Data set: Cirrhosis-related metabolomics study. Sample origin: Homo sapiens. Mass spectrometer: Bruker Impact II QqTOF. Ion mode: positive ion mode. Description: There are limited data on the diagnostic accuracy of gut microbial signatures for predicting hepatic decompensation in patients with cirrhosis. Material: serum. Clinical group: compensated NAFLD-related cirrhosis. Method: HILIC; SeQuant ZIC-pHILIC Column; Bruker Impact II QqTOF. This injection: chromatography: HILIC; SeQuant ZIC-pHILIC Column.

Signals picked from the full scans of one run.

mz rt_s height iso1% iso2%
723.944 2032 4.9e2 - -
181.077 2033 7.7e2 - -
144.987 2033 6.5e2 - -
452.285 2035 5.8e2 - -
347.203 2035 7.0e2 - -
163.138 2036 7.2e2 - -
419.325 2036 7.0e2 - -
682.494 2036 5.7e2 - -
241.223 2039 5.9e2 - -
345.214 2039 4.8e2 - -
269.218 2040 8.6e2 - -
159.071 2040 6.1e2 - -
314.276 2040 4.7e2 - -
699.603 2040 4.3e2 - -
696.937 2040 5.1e2 - -
216.129 2042 5.6e2 - -
152.088 2043 6.6e2 - -
101.064 2043 4.4e2 - -
110.065 2043 5.6e2 - -
340.042 2044 8.0e2 - -
399.258 2046 4.7e2 - -
226.081 2046 4.6e2 - -
314.154 2046 4.5e2 - -
153.072 2047 5.6e2 - -
428.283 2047 4.9e2 - -
89.064 2049 7.1e2 - -
382.090 2049 6.8e2 - -
113.076 2049 4.8e2 - -
117.095 2049 6.6e2 - -
109.106 2049 3.6e2 - -
124.044 2050 5.8e2 - -
313.281 2050 5.7e2 - -
279.239 2051 4.3e2 - -
297.286 2051 1.2e3 - -
255.201 2051 6.4e2 - -
309.234 2051 6.2e2 - -
344.235 2051 5.5e2 - -
316.243 2051 4.0e2 - -
163.139 2052 6.7e2 - -
696.935 2052 6.3e2 - -
227.181 2053 5.2e2 - -
723.947 2054 6.0e2 - -
133.110 2056 6.8e2 - -
153.071 2057 7.1e2 - -
528.281 2057 3.7e2 - -
240.059 2058 8.8e2 - -
168.076 2058 5.7e2 - -
269.255 2059 1.1e3 - -
200.171 2059 4.9e2 - -
433.249 2061 1.0e3 - -
155.112 2061 4.9e2 - -
199.176 2061 4.9e2 - -
664.466 2061 7.9e2 - -
255.238 2061 7.2e2 - -
682.499 2061 6.3e2 - -
226.080 2061 5.4e2 - -
339.334 2062 5.4e2 - -
109.106 2062 5.2e2 - -
97.069 2062 5.0e2 - -
452.285 2062 5.7e2 - -
341.310 2065 4.6e2 - -
339.353 2065 7.0e2 - -
283.232 2065 5.7e2 - -
172.139 2065 5.7e2 - -
378.097 2068 5.6e2 - -
433.246 2069 7.7e2 - -
345.211 2069 5.5e2 - -
311.267 2070 5.5e2 - -
115.117 2071 7.6e2 - -
128.087 2071 7.3e2 - -
109.105 2071 6.1e2 - -
113.075 2073 4.9e2 - -
199.140 2073 4.0e2 - -
185.159 2073 5.6e2 - -
89.075 2073 5.1e2 - -
241.188 2075 6.4e2 - -
314.277 2076 5.6e2 - -
528.277 2076 4.9e2 - -
452.286 2076 4.2e2 - -
244.198 2076 5.8e2 - -
347.201 2078 7.4e2 - -
393.247 2078 5.3e2 - -
723.950 2078 4.7e2 - -
101.076 2078 4.6e2 - -
309.235 2078 5.1e2 - -
227.176 2078 4.4e2 - -
352.183 2078 4.4e2 - -
213.153 2080 4.2e2 - -
345.210 2080 5.2e2 - -
283.232 2082 5.4e2 - -
313.280 2082 4.9e2 - -
435.261 2082 5.4e2 - -
200.171 2082 5.1e2 - -
663.469 2083 1.4e3 - -
682.497 2085 5.8e2 - -
153.071 2087 6.7e2 - -
419.326 2087 6.6e2 - -
391.291 2087 4.6e2 - -
181.130 2087 4.2e2 - -
163.081 2089 3.8e2 - -
101.064 2089 4.7e2 - -
435.257 2090 6.0e2 - -
428.288 2091 3.8e2 - -
137.076 2092 7.2e2 - -
227.207 2092 5.4e2 - -
123.087 2092 4.8e2 - -
124.044 2093 4.9e2 - -
297.250 2093 8.6e2 - -
255.201 2094 5.4e2 - -
279.239 2094 3.7e2 - -
696.933 2095 4.3e2 - -
227.172 2097 6.5e2 - -
133.110 2097 8.6e2 - -
199.102 2097 4.5e2 - -
